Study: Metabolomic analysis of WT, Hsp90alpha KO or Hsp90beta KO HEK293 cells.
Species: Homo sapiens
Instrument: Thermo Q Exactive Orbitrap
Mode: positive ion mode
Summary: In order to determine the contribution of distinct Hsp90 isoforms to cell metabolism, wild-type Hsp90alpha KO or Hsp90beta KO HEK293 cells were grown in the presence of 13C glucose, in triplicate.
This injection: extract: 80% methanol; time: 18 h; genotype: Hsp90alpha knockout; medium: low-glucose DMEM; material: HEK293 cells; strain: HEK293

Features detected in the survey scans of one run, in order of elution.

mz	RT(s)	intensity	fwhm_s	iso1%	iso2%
674.149	635	3.8e5	17	33	-
73.788	635	2.6e5	14	-	-
272.143	635	1.8e5	13	-	-
688.104	635	1.1e5	19	-	-
246.079	635	9.3e4	15	-	-
109.084	635	9.2e4	30	-	-
469.214	635	9.0e4	12	-	-
359.156	635	7.2e4	14	-	-
126.074	635	7.2e4	17	-	-
158.096	635	6.7e4	12	-	-
185.092	635	5.9e4	15	-	-
816.129	635	4.6e4	11	-	-
111.092	635	4.1e4	13	-	-
272.171	636	2.2e5	17	-	-
737.614	636	2.0e5	15	-	-
163.071	636	1.5e5	15	-	-
691.114	636	1.3e5	19	-	-
82.048	636	5.9e4	11	-	-
327.008	638	1.2e5	34	-	-
740.122	638	1.1e5	13	-	-
301.187	638	9.8e4	11	-	-
146.081	638	6.7e4	19	-	-
276.166	638	6.7e4	14	-	-
155.081	638	5.8e4	24	-	-
171.095	638	5.2e4	13	-	-
199.180	638	5.0e4	8	-	-
112.051	638	4.5e4	7	-	-
335.070	639	2.1e5	7	-	-
279.128	639	1.4e5	19	-	-
879.172	639	1.4e5	10	-	-
198.052	639	1.1e5	14	-	-
227.102	639	1.1e5	13	-	-
257.124	639	1.0e5	15	-	-
118.123	639	6.6e4	11	-	-
159.157	639	5.6e4	17	-	-
117.074	639	5.5e4	26	-	-
229.118	639	4.9e4	15	-	-
252.107	640	3.2e5	15	-	-
171.113	640	2.5e5	29	-	-
675.107	640	2.1e5	15	49	-
103.087	640	1.8e5	21	-	-
194.084	640	1.4e5	24	-	-
239.139	640	1.3e5	14	-	-
200.068	640	1.3e5	14	-	-
218.150	640	1.2e5	12	-	-
230.140	640	1.2e5	15	-	-
182.081	640	1.1e5	26	-	-
166.053	640	9.5e4	23	-	-
336.127	640	9.5e4	7	-	-
232.118	640	7.4e4	25	-	-
172.072	640	7.3e4	17	-	-
266.123	640	7.1e4	21	-	-
139.050	640	7.0e4	25	-	-
78.786	640	4.9e4	6	-	-
260.055	640	4.7e4	10	-	-
94.053	640	4.6e4	12	-	-
202.123	640	2.9e4	8	-	-
320.091	641	2.4e5	11	-	-
279.165	641	1.8e5	8	-	-
128.071	641	1.6e5	25	-	-
345.127	641	1.6e5	18	-	-
359.192	641	1.0e5	11	-	-
168.096	641	9.5e4	27	-	-
191.094	641	8.2e4	10	-	-
124.039	641	7.4e4	31	-	-
128.143	641	6.5e4	10	-	-
144.138	641	5.9e4	20	-	-
139.087	641	5.8e4	23	-	-
174.067	641	5.4e4	10	-	-
323.154	641	5.2e4	14	-	-
135.055	641	4.6e4	26	-	-
137.046	641	4.5e4	11	-	-
188.067	641	4.1e4	5	-	-
231.097	642	2.9e5	24	-	-
307.059	642	2.1e5	13	-	-
291.118	642	1.8e5	20	-	-
286.159	642	1.5e5	10	-	-
190.107	642	1.2e5	19	-	-
350.101	642	1.2e5	11	-	-
315.168	642	1.2e5	8	-	-
290.052	642	1.1e5	12	-	-
353.105	642	1.1e5	11	-	-
142.123	642	1.1e5	23	-	-
677.615	642	8.9e4	10	-	-
280.110	642	8.2e4	10	-	-
248.160	642	7.1e4	8	-	-
708.079	642	6.9e4	10	-	-
276.155	642	5.9e4	12	-	-
418.204	642	5.5e4	6	-	-
168.123	642	4.9e4	6	-	-
306.075	642	4.7e4	6	-	-
290.135	642	4.4e4	7	-	-
164.092	644	3.5e5	11	-	-
473.119	644	1.9e5	10	-	-
329.041	644	1.6e5	10	-	-
244.165	644	1.4e5	10	-	-
290.065	644	1.2e5	8	-	-
290.100	644	1.1e5	12	-	-
197.165	644	7.9e4	17	-	-
91.049	644	7.5e4	8	-	-
